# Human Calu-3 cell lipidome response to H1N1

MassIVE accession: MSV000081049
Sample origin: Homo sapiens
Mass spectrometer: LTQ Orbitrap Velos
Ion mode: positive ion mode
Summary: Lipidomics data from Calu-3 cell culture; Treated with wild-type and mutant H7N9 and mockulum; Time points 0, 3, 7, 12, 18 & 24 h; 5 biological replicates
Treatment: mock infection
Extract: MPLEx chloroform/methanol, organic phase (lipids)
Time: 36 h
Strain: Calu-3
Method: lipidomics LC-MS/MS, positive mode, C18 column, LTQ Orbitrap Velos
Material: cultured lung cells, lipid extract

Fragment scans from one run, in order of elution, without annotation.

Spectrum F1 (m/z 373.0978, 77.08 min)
large [above 20% of base peak]: 169.079; 187.060; 313.090; 315.057; 355.155; 357.105
small [below 20%]: 263.333; 314.230; 329.195; 356.233

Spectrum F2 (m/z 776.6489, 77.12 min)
large [above 20% of base peak]: 184.029
small [below 20%]: 185.098; 385.372; 591.571; 642.406; 663.579; 716.790; 733.673; 758.561; 759.634

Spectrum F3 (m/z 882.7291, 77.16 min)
large [above 20% of base peak]: 183.967
small [below 20%]: 508.427; 599.625; 600.713; 614.580; 616.568; 625.690; 822.484; 823.674; 864.699

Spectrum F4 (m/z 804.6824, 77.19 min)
large [above 20% of base peak]: 184.000
small [below 20%]: 185.023; 591.413; 787.180; 795.645

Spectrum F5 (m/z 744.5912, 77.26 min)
large [above 20% of base peak]: 183.954; 603.544; 726.638
small [below 20%]: 504.373; 683.943; 684.618; 685.659; 702.682; 725.834; 727.614

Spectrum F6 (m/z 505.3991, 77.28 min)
large [above 20% of base peak]: 487.370; 488.370
small [below 20%]: 428.317; 445.303; 461.321; 463.392; 469.337; 470.300; 496.191; 496.911

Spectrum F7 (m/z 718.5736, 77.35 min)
large [above 20% of base peak]: 183.967; 700.291; 701.431
small [below 20%]: 478.541; 577.609; 644.306; 658.668; 672.490; 674.508; 709.747

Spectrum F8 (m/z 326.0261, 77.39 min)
large [above 20% of base peak]: 224.979; 266.006; 266.989
small [below 20%]: 223.978

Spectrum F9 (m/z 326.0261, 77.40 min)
large [above 20% of base peak]: 266.012; 266.980
small [below 20%]: 265.082; 307.304; 308.299; 309.268

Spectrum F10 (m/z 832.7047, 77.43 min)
large [above 20% of base peak]: 183.998; 185.001
small [below 20%]: 186.024; 355.094; 773.756; 814.738; 815.728

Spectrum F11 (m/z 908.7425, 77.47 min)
large [above 20% of base peak]: 184.044; 625.725; 848.748; 849.756; 890.805
small [below 20%]: 607.669; 635.601; 697.647; 723.628; 850.906

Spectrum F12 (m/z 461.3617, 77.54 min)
large [above 20% of base peak]: 289.152; 303.176; 401.221; 443.345; 444.350
small [below 20%]: 99.112; 141.128; 155.088; 307.245; 452.391

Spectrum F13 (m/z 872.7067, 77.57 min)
large [above 20% of base peak]: 184.009; 855.757
small [below 20%]: 575.601; 599.613; 687.699; 813.665; 833.235; 837.238; 838.820; 854.796

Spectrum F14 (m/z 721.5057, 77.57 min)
large [above 20% of base peak]: 184.073; 185.077
small [below 20%]: 133.086; 186.078; 247.206; 291.232

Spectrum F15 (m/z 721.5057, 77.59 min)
large [above 20% of base peak]: 184.061; 704.621; 705.553
small [below 20%]: 379.283; 493.288; 513.507; 596.024; 661.861; 703.483; 713.051

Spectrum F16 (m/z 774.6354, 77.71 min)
large [above 20% of base peak]: 184.009
small [below 20%]: 185.067; 731.623; 756.609

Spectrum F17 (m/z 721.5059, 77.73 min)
large [above 20% of base peak]: 184.014; 703.589
small [below 20%]: 185.011; 482.471; 595.282; 661.521; 690.938; 691.727; 702.620; 704.424

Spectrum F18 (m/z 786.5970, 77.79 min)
large [above 20% of base peak]: 184.000
small [below 20%]: 768.609; 769.491

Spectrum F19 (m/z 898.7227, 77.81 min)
large [above 20% of base peak]: 183.935; 599.551; 880.960; 881.777
small [below 20%]: 492.461; 601.528; 715.766; 838.829; 839.747; 880.112

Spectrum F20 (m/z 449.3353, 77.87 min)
large [above 20% of base peak]: 290.154; 389.061; 390.865; 431.306; 432.250
small [below 20%]: 289.017; 291.277; 406.113; 433.205; 440.495

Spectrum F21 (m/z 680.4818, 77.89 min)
large [above 20% of base peak]: 497.564; 510.325; 621.306; 623.403; 624.249; 644.521; 661.507; 662.658; 664.872; 671.091

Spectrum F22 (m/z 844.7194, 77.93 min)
large [above 20% of base peak]: 184.078
small [below 20%]: 464.529; 659.949; 784.624; 785.629; 786.379; 826.793

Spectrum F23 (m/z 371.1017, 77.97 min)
large [above 20% of base peak]: 285.010; 355.070
small [below 20%]: 149.045; 266.999; 268.979; 281.050; 299.061

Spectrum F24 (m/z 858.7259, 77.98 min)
large [above 20% of base peak]: 183.986
small [below 20%]: 185.074; 186.030; 841.570

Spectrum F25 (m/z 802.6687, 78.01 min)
large [above 20% of base peak]: 183.991
small [below 20%]: 784.635

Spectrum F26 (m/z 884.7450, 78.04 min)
large [above 20% of base peak]: 183.979
small [below 20%]: 184.993; 508.351; 824.575; 825.925; 866.772

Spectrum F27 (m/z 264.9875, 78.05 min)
large [above 20% of base peak]: 222.977; 223.978; 224.979; 264.987
small [below 20%]: 221.993; 247.972

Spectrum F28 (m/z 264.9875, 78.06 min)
large [above 20% of base peak]: 181.130; 207.134; 247.192
small [below 20%]: 163.114; 191.146; 205.092; 236.261; 237.248; 246.128; 247.962

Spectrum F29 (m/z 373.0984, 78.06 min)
large [above 20% of base peak]: 273.976; 285.009; 287.007; 315.003; 357.068
small [below 20%]: 187.097; 228.900; 268.995; 286.010; 297.976

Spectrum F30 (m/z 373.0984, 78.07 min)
large [above 20% of base peak]: 357.118
small [below 20%]: 187.176; 227.038; 313.106; 315.027; 355.294

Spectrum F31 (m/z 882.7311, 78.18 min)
large [above 20% of base peak]: 184.010; 823.692
small [below 20%]: 185.134; 599.660; 600.613; 614.563; 616.625; 625.698; 626.619; 822.691

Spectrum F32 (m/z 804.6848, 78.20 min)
large [above 20% of base peak]: 183.978
small [below 20%]: 185.040; 591.427; 786.516; 787.495; 795.538

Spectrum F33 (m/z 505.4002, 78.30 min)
large [above 20% of base peak]: 445.170; 487.373; 488.239
small [below 20%]: 389.252; 417.174; 446.213; 447.403; 469.432; 489.029; 496.659

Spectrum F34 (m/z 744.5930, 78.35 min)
large [above 20% of base peak]: 184.056; 603.620; 684.619; 725.827; 726.547
small [below 20%]: 474.345; 628.651; 630.661; 685.647; 730.171

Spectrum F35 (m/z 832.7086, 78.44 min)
large [above 20% of base peak]: 183.976; 184.990
small [below 20%]: 186.073; 355.107; 773.729; 814.670

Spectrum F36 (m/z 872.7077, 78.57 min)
large [above 20% of base peak]: 183.985; 855.772
small [below 20%]: 492.568; 575.606; 599.550; 608.404; 687.796; 813.667; 854.338; 863.488

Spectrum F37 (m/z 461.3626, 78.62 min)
large [above 20% of base peak]: 289.142; 303.198; 307.147; 401.150; 402.249; 403.310; 419.350; 443.339; 444.342; 445.230

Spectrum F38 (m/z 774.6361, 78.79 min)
large [above 20% of base peak]: 184.009
small [below 20%]: 731.698; 756.752; 757.628

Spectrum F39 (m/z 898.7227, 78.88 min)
large [above 20% of base peak]: 184.017; 599.596; 601.397; 839.752; 863.641; 880.231; 881.715
small [below 20%]: 577.638; 838.919; 890.000

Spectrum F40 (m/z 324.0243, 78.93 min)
large [above 20% of base peak]: 263.974; 265.047; 305.331; 306.354
small [below 20%]: 194.101; 237.030; 266.138; 278.246; 282.255; 307.309

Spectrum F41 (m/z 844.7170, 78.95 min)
large [above 20% of base peak]: 184.005; 785.672
small [below 20%]: 464.450; 659.739; 661.698; 786.909; 801.070; 813.209; 826.674; 827.660

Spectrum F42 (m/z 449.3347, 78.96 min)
large [above 20% of base peak]: 141.053; 290.148; 389.028; 391.040; 431.387; 432.386
small [below 20%]: 291.162; 360.975; 403.227; 440.699

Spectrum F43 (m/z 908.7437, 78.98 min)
large [above 20% of base peak]: 184.035; 848.812; 849.738
small [below 20%]: 607.607; 625.549; 626.529; 635.727; 850.737; 890.796; 891.656

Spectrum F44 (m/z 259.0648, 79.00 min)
large [above 20% of base peak]: 213.127; 217.013; 230.216; 241.153; 242.158
small [below 20%]: 123.116; 174.896; 189.230; 199.084; 231.248

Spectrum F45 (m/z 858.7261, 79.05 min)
large [above 20% of base peak]: 183.967
small [below 20%]: 185.073; 841.455

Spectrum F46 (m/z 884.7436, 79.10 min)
large [above 20% of base peak]: 183.994
small [below 20%]: 186.022; 504.362; 600.765; 824.625; 866.284; 867.246; 868.065

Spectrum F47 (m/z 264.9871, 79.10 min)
large [above 20% of base peak]: 222.977; 223.978; 224.979; 264.987
small [below 20%]: 221.993

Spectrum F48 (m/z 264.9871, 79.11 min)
large [above 20% of base peak]: 205.972; 247.197
small [below 20%]: 181.093; 205.090; 207.094; 209.131; 219.109; 221.154; 223.130; 246.190

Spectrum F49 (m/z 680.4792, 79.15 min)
large [above 20% of base peak]: 192.843; 624.478; 636.336; 638.529; 648.562; 662.625; 671.414
small [below 20%]: 452.411; 617.108; 644.678

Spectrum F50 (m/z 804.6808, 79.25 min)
large [above 20% of base peak]: 183.971
small [below 20%]: 184.808; 591.445; 745.570; 786.675; 787.548

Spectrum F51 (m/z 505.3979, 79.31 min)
large [above 20% of base peak]: 445.184; 487.398; 488.373; 496.853
small [below 20%]: 417.313; 429.415; 443.735; 447.287; 463.473; 469.385

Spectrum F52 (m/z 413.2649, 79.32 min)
large [above 20% of base peak]: 301.173
small [below 20%]: 185.140; 225.161; 308.356; 353.092; 357.141; 371.101; 385.163; 386.104; 395.321

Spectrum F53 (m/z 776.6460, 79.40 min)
large [above 20% of base peak]: 183.976; 733.536
small [below 20%]: 460.542; 505.476; 549.612; 588.544; 591.399; 716.646; 758.518; 759.573

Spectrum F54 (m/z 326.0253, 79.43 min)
large [above 20% of base peak]: 266.000; 267.058
small [below 20%]: 265.310; 307.343; 308.351; 309.232

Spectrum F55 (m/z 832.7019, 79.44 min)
large [above 20% of base peak]: 183.982
small [below 20%]: 185.038; 186.036; 355.064; 503.170; 772.475; 773.633; 801.683; 814.365; 815.538

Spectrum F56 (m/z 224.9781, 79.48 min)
large [above 20% of base peak]: 117.980; 143.186; 161.103; 170.888; 179.070; 181.175; 182.225; 189.199; 209.109; 221.953

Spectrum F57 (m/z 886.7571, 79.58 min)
large [above 20% of base peak]: 184.037; 185.098; 868.691
small [below 20%]: 186.063; 601.906; 826.707; 827.740; 828.893; 840.809; 869.582

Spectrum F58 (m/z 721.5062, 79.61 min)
large [above 20% of base peak]: 183.978; 703.761; 704.989; 705.591; 713.239
small [below 20%]: 185.186; 475.571; 511.418; 663.990; 679.418

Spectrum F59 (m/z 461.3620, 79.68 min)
large [above 20% of base peak]: 141.122; 289.163; 303.089; 401.117; 403.290; 443.304; 444.249; 452.284
small [below 20%]: 321.195; 402.207

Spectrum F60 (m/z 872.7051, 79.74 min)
large [above 20% of base peak]: 183.999; 687.741; 854.647; 855.769
small [below 20%]: 184.978; 464.567; 599.606; 813.077; 813.698; 863.969

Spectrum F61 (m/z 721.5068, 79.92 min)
large [above 20% of base peak]: 183.960; 703.540
small [below 20%]: 538.882; 594.333; 595.224; 661.474; 664.525; 678.641; 693.237; 702.710

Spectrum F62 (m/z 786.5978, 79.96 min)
large [above 20% of base peak]: 183.969
small [below 20%]: 726.611; 727.513; 768.556; 769.492

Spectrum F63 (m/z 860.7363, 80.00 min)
large [above 20% of base peak]: 183.982; 843.570
small [below 20%]: 185.063; 186.094; 677.599; 693.005; 773.459; 800.708; 817.690; 842.583

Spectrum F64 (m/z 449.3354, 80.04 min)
large [above 20% of base peak]: 389.172; 391.144; 431.370; 432.241
small [below 20%]: 290.160; 291.124; 309.278; 390.170; 403.371; 433.041

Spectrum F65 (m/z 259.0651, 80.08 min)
large [above 20% of base peak]: 90.104; 175.129; 177.148; 196.067; 199.137; 216.878; 230.223; 231.230; 241.188; 242.147

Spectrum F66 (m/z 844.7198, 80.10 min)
large [above 20% of base peak]: 184.028
small [below 20%]: 464.347; 659.639; 784.360; 785.610; 809.495; 812.514; 826.754

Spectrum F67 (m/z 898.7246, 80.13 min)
large [above 20% of base peak]: 184.000; 492.436; 601.468; 838.838; 839.632; 880.266; 881.056; 881.842
small [below 20%]: 577.665; 862.946

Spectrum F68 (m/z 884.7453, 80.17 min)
large [above 20% of base peak]: 183.974
small [below 20%]: 866.420; 867.537

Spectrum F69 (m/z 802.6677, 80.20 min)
large [above 20% of base peak]: 184.002
small [below 20%]: 784.565; 785.652

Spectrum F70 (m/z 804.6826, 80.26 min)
large [above 20% of base peak]: 183.956
small [below 20%]: 184.978; 591.380; 745.467; 786.755; 787.764

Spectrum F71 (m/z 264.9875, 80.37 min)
large [above 20% of base peak]: 222.977; 223.978; 224.979; 264.987
small [below 20%]: 221.992; 247.972

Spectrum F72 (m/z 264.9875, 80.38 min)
large [above 20% of base peak]: 247.165
small [below 20%]: 125.116; 167.056; 181.124; 205.070; 207.074; 222.157; 223.218; 229.268; 246.303

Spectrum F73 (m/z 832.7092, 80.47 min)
large [above 20% of base peak]: 184.023
small [below 20%]: 185.016; 186.132; 355.113; 745.587; 772.514; 773.563; 814.445; 815.493

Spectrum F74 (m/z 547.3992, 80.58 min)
large [above 20% of base peak]: 305.102; 435.279; 529.464; 530.439
small [below 20%]: 193.061; 323.119; 379.266; 487.281; 489.199; 538.249

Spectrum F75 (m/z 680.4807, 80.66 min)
large [above 20% of base peak]: 623.231; 624.424; 661.482; 662.615
small [below 20%]: 379.336; 395.126; 412.427; 467.554; 609.028; 621.452

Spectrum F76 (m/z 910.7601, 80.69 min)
large [above 20% of base peak]: 184.045; 626.561; 627.608; 825.598; 850.729; 851.768; 852.739; 892.274; 893.130
small [below 20%]: 823.709

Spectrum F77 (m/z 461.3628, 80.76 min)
large [above 20% of base peak]: 289.172; 443.317; 444.313; 461.367
small [below 20%]: 141.070; 155.171; 303.152; 401.183; 419.344; 445.238

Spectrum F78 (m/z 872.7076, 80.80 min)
large [above 20% of base peak]: 183.995; 855.758
small [below 20%]: 464.466; 492.544; 573.660; 599.686; 687.787; 812.760; 813.686; 854.539

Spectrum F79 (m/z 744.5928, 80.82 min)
large [above 20% of base peak]: 184.047; 603.643; 684.522; 725.906; 726.739
small [below 20%]: 685.524; 686.200; 700.482; 701.471; 727.514

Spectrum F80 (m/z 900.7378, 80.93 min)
large [above 20% of base peak]: 184.009; 601.599; 603.752; 841.588; 882.634; 883.733
small [below 20%]: 599.713; 621.648; 636.667; 767.356

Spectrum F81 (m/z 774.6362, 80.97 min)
large [above 20% of base peak]: 184.004
small [below 20%]: 651.551; 731.772; 756.689; 757.743

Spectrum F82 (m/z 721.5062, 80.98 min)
large [above 20% of base peak]: 184.033; 703.004
small [below 20%]: 436.904; 465.333; 539.579; 661.644; 663.141; 677.459; 703.805; 704.607

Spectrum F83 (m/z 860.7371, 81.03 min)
large [above 20% of base peak]: 183.988
small [below 20%]: 185.029; 186.094; 701.226; 800.402; 801.313; 802.393; 824.516; 843.034; 843.814

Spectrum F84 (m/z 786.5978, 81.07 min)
large [above 20% of base peak]: 184.021
small [below 20%]: 522.444; 726.473; 727.635; 768.631; 769.679

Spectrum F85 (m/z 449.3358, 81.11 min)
large [above 20% of base peak]: 389.147; 431.331; 432.347
small [below 20%]: 141.163; 290.275; 291.221; 309.235; 390.202; 391.035; 413.382

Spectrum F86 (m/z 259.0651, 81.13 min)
large [above 20% of base peak]: 199.154; 213.099; 217.023; 241.170; 242.024
small [below 20%]: 135.013; 175.132; 185.080; 203.174; 215.155

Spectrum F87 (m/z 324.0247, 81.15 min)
large [above 20% of base peak]: 263.928; 264.937; 305.264
small [below 20%]: 266.105; 277.227; 278.262; 280.240; 282.159; 306.360; 307.186

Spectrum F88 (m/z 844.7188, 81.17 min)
large [above 20% of base peak]: 184.042; 826.780
small [below 20%]: 464.563; 659.638; 726.650; 784.554; 785.603; 801.211; 818.952; 822.308

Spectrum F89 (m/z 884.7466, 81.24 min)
large [above 20% of base peak]: 183.979
small [below 20%]: 824.694; 825.767; 866.046; 867.668

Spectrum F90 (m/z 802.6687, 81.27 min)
large [above 20% of base peak]: 183.975
small [below 20%]: 759.589; 784.695

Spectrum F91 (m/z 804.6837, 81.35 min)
large [above 20% of base peak]: 184.000
small [below 20%]: 591.452; 745.536; 786.070; 786.707; 787.659

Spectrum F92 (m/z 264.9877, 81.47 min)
large [above 20% of base peak]: 222.976; 223.978; 224.979; 264.987
small [below 20%]: 221.992; 247.972

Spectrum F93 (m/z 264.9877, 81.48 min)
large [above 20% of base peak]: 205.035; 207.081; 247.202
small [below 20%]: 121.108; 177.201; 189.073; 191.081; 221.106; 222.104; 223.146

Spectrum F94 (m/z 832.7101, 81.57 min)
large [above 20% of base peak]: 183.972
small [below 20%]: 185.009; 186.179; 355.101; 594.435; 745.526; 772.573; 773.588; 814.589; 815.649

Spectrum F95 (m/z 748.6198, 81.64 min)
large [above 20% of base peak]: 184.062
small [below 20%]: 185.072; 492.459; 688.404; 704.637; 705.433; 729.950; 730.740; 731.616; 739.750

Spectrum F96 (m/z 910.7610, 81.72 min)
large [above 20% of base peak]: 183.998; 592.570; 627.483; 825.785; 850.817; 851.893; 852.862; 893.031
small [below 20%]: 608.588; 892.051

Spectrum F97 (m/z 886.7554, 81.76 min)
large [above 20% of base peak]: 184.091; 868.737
small [below 20%]: 185.014; 186.105; 504.481; 602.666; 826.616; 828.772; 868.010; 869.683

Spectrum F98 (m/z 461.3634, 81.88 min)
large [above 20% of base peak]: 141.144; 155.066; 289.214; 303.022; 401.102; 403.317; 443.294; 444.310; 452.813
small [below 20%]: 402.062

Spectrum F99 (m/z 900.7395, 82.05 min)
large [above 20% of base peak]: 184.066; 601.584; 603.615; 621.594; 841.666; 842.507; 882.894; 883.943
small [below 20%]: 492.530; 881.968

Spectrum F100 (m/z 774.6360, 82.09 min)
large [above 20% of base peak]: 184.050; 731.635
small [below 20%]: 414.208; 704.569; 714.572; 730.463; 732.474; 746.666; 756.625; 757.483
